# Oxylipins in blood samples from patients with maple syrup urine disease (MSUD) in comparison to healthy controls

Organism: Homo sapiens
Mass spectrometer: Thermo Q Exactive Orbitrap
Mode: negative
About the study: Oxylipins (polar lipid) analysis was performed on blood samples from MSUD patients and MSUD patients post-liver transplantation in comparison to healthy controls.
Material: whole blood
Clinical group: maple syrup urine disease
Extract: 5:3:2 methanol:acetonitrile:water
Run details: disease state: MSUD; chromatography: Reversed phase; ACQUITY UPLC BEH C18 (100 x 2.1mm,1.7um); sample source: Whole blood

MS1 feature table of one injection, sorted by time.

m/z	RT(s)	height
112.998	89	7.1e4
126.074	89	6.6e4
411.261	89	6.1e4
264.136	89	6.0e4
153.102	89	4.2e5
164.934	89	1.4e5
207.113	89	9.0e4
249.099	89	6.3e4
343.003	89	6.0e4
361.874	89	7.7e4
237.135	89	6.2e4
316.167	90	8.9e4
140.082	90	1.3e5
159.076	90	9.9e4
192.066	90	8.0e4
282.146	90	6.7e4
248.909	90	6.0e4
151.087	90	2.4e5
322.130	91	8.3e4
207.125	91	6.4e4
183.897	91	7.3e4
204.966	91	5.4e4
173.081	91	4.7e5
154.097	91	1.4e5
242.115	91	1.0e5
577.914	91	6.5e4
127.058	91	5.8e4
519.221	92	9.9e4
550.208	92	9.1e4
239.115	92	5.4e4
142.086	92	7.1e4
128.090	92	5.6e4
172.097	92	3.0e5
164.071	92	5.6e4
518.218	93	3.6e5
484.174	93	3.3e5
169.097	93	3.1e5
560.158	93	1.0e5
147.956	93	7.0e4
606.189	93	6.4e4
124.058	93	6.1e4
464.187	94	1.2e5
107.049	94	1.0e5
460.176	94	7.2e4
195.066	94	1.0e5
268.130	94	7.3e4
251.021	95	1.2e5
223.120	95	9.5e4
150.055	95	8.8e4
191.026	95	8.7e4
275.152	95	6.7e4
197.092	95	3.9e5
261.029	95	3.2e5
254.067	95	2.9e5
189.029	95	2.5e5
184.097	95	2.1e5
168.113	95	2.0e5
218.093	95	1.3e5
233.994	95	1.2e5
249.136	95	1.0e5
245.052	95	1.0e5
152.001	95	9.7e4
251.030	95	9.3e4
254.115	95	9.1e4
113.059	95	7.4e4
226.083	95	7.1e4
115.014	95	7.1e4
476.171	95	6.9e4
102.018	95	6.5e4
262.131	95	6.1e4
232.997	95	1.2e5
250.120	95	8.7e4
104.042	95	7.5e4
203.005	95	7.2e4
266.151	95	6.7e4
286.970	95	6.6e4
173.117	95	6.4e4
282.146	95	6.3e4
407.895	95	5.9e4
205.109	96	3.9e5
208.109	96	3.5e5
171.077	96	2.2e5
147.055	96	1.9e5
222.124	96	1.8e5
234.125	96	1.4e5
294.146	96	9.9e4
243.084	96	9.8e4
252.135	96	8.5e4
259.130	96	8.1e4
231.098	96	6.9e4
256.120	96	6.9e4
127.058	96	6.8e4
171.113	96	6.7e4
123.066	96	7.4e4
449.204	96	1.5e5
265.131	96	8.7e4
502.779	96	5.7e4
136.893	97	8.9e4
233.078	97	6.3e4
215.103	97	1.1e5
